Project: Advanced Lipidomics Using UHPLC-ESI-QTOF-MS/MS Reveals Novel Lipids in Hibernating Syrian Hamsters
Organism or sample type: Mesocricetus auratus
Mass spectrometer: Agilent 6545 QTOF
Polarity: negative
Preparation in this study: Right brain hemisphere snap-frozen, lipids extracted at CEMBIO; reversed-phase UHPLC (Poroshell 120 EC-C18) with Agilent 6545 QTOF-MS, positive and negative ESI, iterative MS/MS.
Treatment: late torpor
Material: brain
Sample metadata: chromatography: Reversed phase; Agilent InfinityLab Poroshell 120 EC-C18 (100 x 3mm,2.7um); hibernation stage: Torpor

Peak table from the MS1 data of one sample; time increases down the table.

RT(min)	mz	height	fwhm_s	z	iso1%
11.56	253.216	1.2e3	33	-	-
11.56	947.580	1.1e3	12	-	-
11.56	102.974	1.0e3	13	-	-
11.56	1028.581	9.6e2	7	-	-
11.57	676.586	7.5e3	4	1	47
11.57	751.570	4.1e3	4	-	-
11.57	869.673	3.1e3	2	-	-
11.57	519.278	2.1e3	28	-	-
11.57	800.600	1.5e3	7	-	-
11.57	843.595	5.4e3	16	-	-
11.57	1018.638	2.8e3	4	1	51
11.57	1056.900	1.9e3	4	1	68
11.57	679.559	1.2e3	5	-	-
11.57	1028.869	1.1e3	3	-	-
11.57	1100.639	1.1e3	3	-	-
11.58	854.633	5.7e3	5	1	56
11.58	904.581	4.9e3	8	1	54
11.58	996.656	4.6e3	4	1	66
11.58	1518.191	3.4e3	3	1	110
11.58	936.635	2.9e3	4	1	61
11.58	818.626	2.8e3	4	1	53
11.58	900.690	2.1e3	4	1	59
11.58	1050.820	1.8e3	4	1	66
11.58	854.557	1.6e3	2	-	-
11.58	1064.835	1.5e3	4	1	86
11.58	685.572	1.2e3	4	-	-
11.58	1098.821	1.2e3	2	-	-
11.58	1078.851	1.1e3	4	1	76
11.59	932.613	5.2e3	4	1	63
11.59	751.567	5.1e3	12	-	-
11.59	990.562	4.6e3	4	1	50
11.59	829.566	3.3e3	4	1	47
11.59	383.315	2.2e3	20	-	-
11.59	699.584	1.2e3	2	-	-
11.60	460.329	4.1e3	27	1	26
11.60	826.630	3.5e3	4	1	47
11.60	958.627	2.6e3	4	1	66
11.60	1072.566	1.8e3	5	1	58
11.60	796.554	1.7e3	4	-	-
11.60	1544.206	1.6e3	3	1	89
11.60	865.655	1.2e3	6	-	-
11.61	714.543	5.8e3	5	1	50
11.61	940.669	5.8e3	4	1	58
11.61	912.639	4.8e3	4	1	67
11.61	743.558	4.6e3	5	-	-
11.61	884.663	4.1e3	5	-	-
11.61	1022.672	2.5e3	4	-	-
11.61	1054.644	2.4e3	3	1	64
11.61	931.602	1.7e3	5	-	-
11.61	403.263	1.4e3	32	-	-
11.61	802.513	1.3e3	4	-	-
11.61	1076.835	1.2e3	4	-	-
11.61	926.703	1.0e3	2	-	-
11.62	737.592	3.3e3	13	1	52
11.62	640.576	1.4e3	2	-	-
11.62	1044.653	1.3e3	3	-	-
11.62	962.651	1.3e3	4	-	-
11.62	1076.625	1.0e3	2	-	-
11.62	806.650	7.9e3	4	1	58
11.62	680.544	7.5e3	4	1	50
11.62	852.576	6.4e3	3	1	57
11.62	776.560	5.4e3	3	-	-
11.62	602.527	5.1e3	4	1	37
11.62	769.574	4.6e3	4	-	-
11.62	566.550	4.2e3	4	1	38
11.62	864.572	3.7e3	20	1	52
11.62	948.672	3.3e3	4	1	57
11.62	934.577	2.6e3	4	1	63
11.62	966.633	1.8e3	4	1	62
11.62	1030.673	1.4e3	3	-	-
11.62	938.601	1.4e3	3	-	-
11.62	1016.579	1.2e3	3	-	-
11.62	656.581	9.7e2	3	-	-
11.63	944.610	3.5e3	4	1	57
11.63	916.579	2.5e3	3	1	58
11.63	885.663	2.1e3	5	-	-
11.63	850.822	1.4e3	2	-	-
11.63	1062.820	1.1e3	2	-	-
11.63	1090.849	1.1e3	5	-	-
11.63	1077.838	1.0e3	2	-	-
11.64	926.652	7.7e3	4	1	62
11.64	798.601	6.1e3	3	1	57
11.64	898.623	5.4e3	4	1	53
11.64	551.486	3.0e3	4	1	36
11.64	1030.638	1.7e3	4	1	67
11.64	948.632	1.7e3	3	-	-
11.64	1094.916	1.4e3	3	-	-
11.64	383.351	1.2e3	27	-	-
11.64	830.632	1.2e3	3	-	-
11.65	896.660	5.7e3	3	1	55
11.65	970.628	5.2e3	3	1	71
11.65	1034.673	5.0e3	3	1	56
11.65	942.597	3.8e3	3	1	60
11.65	594.545	2.5e3	4	-	-
11.65	1008.657	2.5e3	4	1	74
11.65	740.559	2.0e3	6	-	-
11.65	369.300	1.9e3	35	-	-
11.65	565.519	1.8e3	12	-	-
11.65	1102.852	1.5e3	2	-	-
11.65	912.687	1.4e3	2	-	-
11.65	1088.837	1.2e3	2	-	-
11.65	157.122	1.1e3	24	-	-
11.65	868.001	1.1e3	5	-	-
11.66	824.616	5.7e3	4	1	47
11.66	855.580	4.9e3	4	1	58
11.66	903.622	2.0e3	4	1	67
11.66	487.254	1.9e3	14	-	-
11.66	938.706	1.6e3	3	1	62
11.66	394.317	1.3e3	17	-	-
11.66	1138.657	1.2e3	2	-	-
11.66	883.613	1.2e3	3	-	-
11.66	187.096	1.2e3	17	-	-
11.66	868.609	1.1e3	9	-	-
11.66	412.350	1.0e3	10	-	-
11.66	232.170	9.9e2	10	-	-
11.66	968.637	9.5e2	3	-	-
11.67	990.652	7.9e3	3	1	56
11.67	779.572	5.5e3	8	-	-
11.67	741.588	2.3e3	5	1	48
11.67	879.650	2.0e3	3	-	-
11.67	682.597	1.4e3	3	-	-
11.67	701.535	1.3e3	3	-	-
11.67	485.259	1.0e3	15	-	-
11.67	468.413	1.0e3	8	-	-
11.67	395.313	5.3e3	16	1	26
11.67	269.247	4.0e3	400	1	24
11.67	441.261	3.5e3	17	-	-
11.67	702.602	2.4e3	5	-	-
11.67	639.519	2.3e3	5	-	-
11.67	1072.653	2.0e3	3	1	67
11.67	158.974	2.0e3	15	-	-
11.67	946.576	1.7e3	20	-	-
11.67	1094.635	1.3e3	2	-	-
11.67	306.217	1.2e3	19	-	-
11.67	294.179	9.7e2	19	-	-
11.68	466.308	6.4e3	39	-	-
11.68	901.662	5.1e3	5	1	60
11.68	703.573	4.5e3	10	1	47
11.68	397.331	3.1e3	29	-	-
11.68	673.571	2.9e3	5	1	45
11.68	983.664	2.3e3	4	1	70
11.68	519.348	2.2e3	24	-	-
11.68	724.578	1.8e3	11	-	-
11.68	708.611	1.4e3	3	-	-
11.68	489.251	1.3e3	18	-	-
11.68	1065.667	1.2e3	2	-	-
11.68	702.559	1.2e3	4	-	-
11.68	905.661	1.1e3	3	-	-
11.68	444.261	1.0e3	7	-	-
11.69	670.598	6.0e3	5	1	49
11.69	677.539	4.0e3	5	1	56
11.69	699.587	3.0e3	5	1	58
11.69	919.627	2.7e3	4	-	-
11.69	983.017	2.5e3	7	-	-
11.69	920.560	1.7e3	23	-	-
11.69	878.651	1.7e3	4	-	-
11.69	938.654	1.7e3	3	-	-
11.69	501.270	1.6e3	25	-	-
11.69	183.005	1.3e3	14	-	-
11.69	676.546	1.1e3	9	-	-
11.70	887.656	6.4e3	4	1	58
11.70	872.639	5.4e3	5	-	-
11.70	838.557	4.0e3	21	1	50
11.70	827.624	3.4e3	5	1	60
11.70	945.686	1.7e3	4	1	69
11.70	876.568	1.4e3	6	-	-
11.70	862.822	1.4e3	2	-	-
11.70	1034.825	1.2e3	2	-	-
11.70	640.521	1.1e3	4	-	-
11.70	725.570	1.0e3	3	-	-
11.70	130.943	9.9e2	6	-	-
11.71	916.618	6.9e3	4	1	58
11.71	884.685	6.8e3	4	1	51
11.71	888.586	5.1e3	3	1	59
11.71	863.683	4.9e3	4	1	64
11.71	578.550	4.6e3	3	1	42
11.71	981.665	3.3e3	2	1	37
11.71	411.347	2.9e3	26	-	-
11.71	889.694	2.8e3	3	1	59
11.71	1002.644	2.6e3	3	1	61
11.71	966.685	2.2e3	4	1	52
11.71	689.552	1.9e3	12	1	52
11.71	836.563	1.7e3	4	-	-
11.71	1040.905	1.5e3	3	-	-
11.71	738.534	1.4e3	2	-	-
11.71	610.572	1.3e3	4	-	-
11.71	1048.842	1.1e3	2	-	-
11.71	1002.562	9.7e2	20	-	-
11.72	652.587	6.3e3	5	1	45
11.72	839.638	1.4e3	4	-	-
11.72	923.654	1.2e3	3	-	-
11.72	655.561	1.2e3	7	-	-
11.72	1006.677	1.2e3	2	-	-
11.72	918.669	7.1e3	3	1	56
11.72	782.650	5.9e3	4	1	57
11.72	521.274	4.4e3	18	1	33
11.72	924.671	4.1e3	3	1	49
11.72	934.664	4.0e3	6	1	53
11.72	469.027	3.8e3	11	-	-
11.72	443.259	2.8e3	14	-	-
11.72	691.552	2.3e3	14	-	-
11.72	102.931	1.3e3	10	-	-
11.72	442.264	1.3e3	16	-	-
11.72	583.376	1.2e3	10	-	-
11.72	663.522	1.2e3	16	-	-
11.73	836.656	7.0e3	4	1	53
11.73	671.556	6.1e3	4	1	59
11.73	668.583	5.4e3	3	1	53
11.73	880.647	4.2e3	7	-	-
11.73	644.539	3.8e3	3	1	45
11.73	1056.657	3.7e3	3	1	61
11.73	482.298	2.6e3	11	-	-
11.73	722.555	2.3e3	3	-	-
11.73	499.274	2.1e3	34	-	-
11.73	142.019	1.9e3	14	-	-
11.73	297.279	1.9e3	19	-	-
11.73	429.013	1.8e3	11	-	-
11.73	628.576	1.5e3	2	-	-
11.73	483.302	1.5e3	17	-	-
11.73	1138.660	1.3e3	2	-	-
11.73	445.255	1.2e3	8	-	-
11.73	771.620	9.5e2	6	-	-
11.74	311.294	7.2e3	41	1	24
11.74	470.278	6.0e3	14	1	34
11.74	408.283	5.8e3	43	-	-
11.74	511.016	3.6e3	11	-	-
11.74	871.576	3.4e3	3	1	50
11.74	723.577	3.1e3	31	-	-
11.74	797.564	1.8e3	43	-	-
11.74	441.032	1.0e3	5	-	-
11.74	921.565	9.6e2	23	-	-
11.74	602.342	9.6e2	6	-	-
11.75	634.576	4.5e3	3	1	44
11.75	694.597	4.1e3	3	1	41
11.75	697.572	3.8e3	3	1	52
11.75	347.010	3.3e3	11	-	-
11.75	670.552	2.4e3	5	-	-
11.75	447.269	1.7e3	13	-	-
11.75	829.584	1.6e3	10	-	-
11.75	675.022	1.4e3	9	-	-
11.75	555.348	1.4e3	11	-	-
11.75	748.571	1.4e3	4	-	-
11.75	633.364	1.2e3	16	-	-
11.75	253.082	1.2e3	7	-	-
11.76	752.563	6.6e3	3	-	-
11.76	387.025	6.0e3	11	-	-
11.76	828.656	5.1e3	3	1	61
11.76	804.611	4.1e3	3	1	46
11.76	582.382	2.7e3	4	-	-
11.76	593.019	2.6e3	10	-	-
11.76	834.563	2.1e3	3	1	41
11.76	899.605	1.8e3	3	1	50
11.76	456.280	1.3e3	13	-	-
11.76	119.923	1.2e3	15	-	-
11.76	678.603	1.1e3	4	-	-
11.76	741.598	1.0e3	3	-	-
11.76	916.565	1.0e3	3	-	-
11.77	794.650	6.6e3	3	1	57
11.77	860.675	2.8e3	2	-	-
11.77	223.020	2.7e3	14	-	-
11.77	1024.583	2.7e3	3	1	61
11.77	833.631	2.2e3	3	-	-
11.77	925.626	2.0e3	3	-	-
11.77	1018.677	1.5e3	2	-	-
11.77	132.922	1.2e3	15	-	-
11.77	743.613	1.1e3	3	-	-
11.77	836.538	1.0e3	2	-	-
11.77	904.654	7.7e3	3	1	56
11.77	942.581	6.2e3	3	1	56
11.77	887.699	4.5e3	3	1	31
11.77	936.674	3.1e3	3	1	64
11.77	897.591	2.7e3	4	1	65
11.77	565.438	2.1e3	3	1	39
11.77	1106.586	1.6e3	2	-	-
11.77	116.972	1.5e3	10	-	-
11.77	969.701	1.2e3	2	-	-
11.78	305.022	4.6e3	12	-	-
11.78	942.635	2.4e3	7	-	-
11.78	803.581	1.5e3	4	-	-
11.78	139.022	1.4e3	29	-	-
11.78	407.186	1.3e3	9	-	-
11.78	551.027	9.6e2	3	-	-
11.79	970.718	5.2e3	3	1	62
11.79	455.277	3.7e3	12	-	-
11.79	784.547	3.3e3	3	1	58
11.79	808.664	2.4e3	3	1	55
11.79	783.595	2.1e3	5	-	-
11.79	802.575	1.6e3	3	-	-
11.79	419.238	1.3e3	10	-	-
11.79	950.690	1.2e3	2	-	-
11.80	213.058	5.8e3	22	-	-
11.80	667.562	4.5e3	3	-	-
11.80	365.266	4.0e3	19	-	-
11.80	482.320	2.7e3	20	-	-
11.80	699.478	2.4e3	26	-	-
11.80	325.310	2.3e3	33	-	-
11.80	457.275	1.9e3	11	-	-
11.80	640.544	1.5e3	2	-	-
11.80	944.698	1.5e3	6	1	59
11.80	693.576	1.4e3	2	-	-
11.80	421.202	1.1e3	7	-	-
11.81	848.638	7.8e3	2	-	-
11.81	425.362	3.9e3	35	1	39
11.81	922.662	3.7e3	3	1	63
11.81	1056.571	3.5e3	2	1	54
11.81	439.378	3.1e3	35	-	-
11.81	900.639	2.9e3	2	1	72
11.81	753.578	2.2e3	2	-	-
11.81	613.361	1.9e3	16	-	-
11.81	1010.671	1.6e3	2	-	-
11.81	653.498	1.5e3	11	-	-
11.81	288.029	1.3e3	5	-	-
11.81	411.383	1.2e3	9	-	-
11.81	650.302	1.2e3	3	-	-
11.81	454.397	1.1e3	14	-	-
11.81	759.498	1.1e3	5	-	-
11.82	872.678	7.5e3	3	-	-
11.82	875.657	6.6e3	2	1	54
11.82	690.603	5.5e3	3	1	43
11.82	928.669	5.0e3	3	1	54
11.82	869.637	5.0e3	3	-	-
11.82	660.592	2.5e3	3	-	-
11.82	813.537	2.4e3	2	-	-
11.82	758.573	2.2e3	3	-	-
11.82	601.342	2.1e3	19	-	-
11.82	720.613	1.9e3	2	-	-
11.82	856.644	1.8e3	2	-	-
11.82	955.690	1.6e3	2	-	-
11.82	600.346	1.5e3	36	-	-
11.82	340.329	1.5e3	33	-	-
11.82	784.591	1.2e3	2	-	-
11.82	341.268	9.6e2	2	-	-
11.82	806.629	2.8e3	6	1	60
11.82	919.586	2.1e3	6	-	-
11.82	789.612	1.7e3	2	-	-
11.82	700.481	1.3e3	25	-	-
11.82	706.579	1.2e3	2	-	-
11.82	642.581	1.1e3	2	-	-
11.83	944.594	2.2e3	6	1	66
11.84	910.679	7.2e3	4	1	58
11.84	882.667	5.2e3	4	1	66
11.84	870.664	5.1e3	3	-	-
11.84	1164.868	5.0e3	3	1	71
11.84	1124.835	4.9e3	3	1	57
11.84	934.664	4.4e3	3	1	58
11.84	898.676	4.2e3	4	1	65
11.84	1076.836	4.0e3	4	1	72
11.84	1110.820	3.8e3	4	1	69
11.84	916.670	2.8e3	4	1	63
11.84	982.656	2.6e3	4	1	51
11.84	878.576	2.1e3	5	-	-
11.84	970.702	1.4e3	3	-	-
11.84	953.719	1.4e3	2	-	-
11.84	1636.233	1.2e3	2	1	139
11.85	1082.915	8.0e3	3	1	61
11.85	924.691	7.2e3	4	1	53
11.85	1080.901	7.2e3	3	1	70
11.85	1150.852	7.0e3	3	1	79
11.85	1102.852	6.6e3	4	1	73
11.85	1136.837	6.0e3	3	1	78
11.85	1646.296	5.9e3	3	1	101
11.85	1116.868	5.3e3	4	1	87
11.85	1130.884	4.5e3	4	1	71
11.85	1672.311	4.3e3	3	1	112
11.85	1054.885	4.1e3	4	1	68
11.85	1090.849	3.5e3	4	1	78
11.85	930.685	2.7e3	4	1	70
11.85	914.688	2.4e3	2	1	53
11.85	957.706	2.0e3	3	1	62
11.85	1620.280	2.0e3	2	1	102
11.85	1122.820	1.9e3	3	1	70
11.85	964.669	1.9e3	4	1	52
11.85	922.646	1.8e3	2	-	-
11.85	815.624	1.7e3	3	1	77
11.85	897.679	1.2e3	3	-	-
11.86	662.607	3.6e3	3	-	-
11.86	904.589	3.3e3	5	1	54
11.86	640.586	3.3e3	4	1	42
11.86	1144.899	1.7e3	3	1	99
11.86	921.648	1.5e3	3	-	-
11.86	867.619	1.4e3	3	-	-
11.86	840.604	1.2e3	3	-	-
11.86	840.647	1.1e3	3	-	-
11.87	879.622	5.5e3	2	-	-
11.87	905.641	3.9e3	2	-	-
11.87	867.665	1.4e3	2	-	-
11.87	962.651	5.8e3	5	1	49
11.87	610.576	3.2e3	4	1	43
11.87	389.290	2.9e3	5	-	-
11.87	943.641	2.6e3	8	1	67
11.87	849.754	1.8e3	2	-	-
11.87	278.186	1.7e3	80	-	-
11.87	440.381	1.3e3	14	-	-
11.87	770.570	1.2e3	3	-	-
11.87	682.534	1.0e3	11	-	-
11.88	1070.670	7.3e3	3	1	62
11.88	918.670	6.5e3	2	1	62
11.88	1044.654	5.0e3	3	1	50
11.88	830.672	4.5e3	3	1	49
11.88	713.603	4.1e3	3	1	55
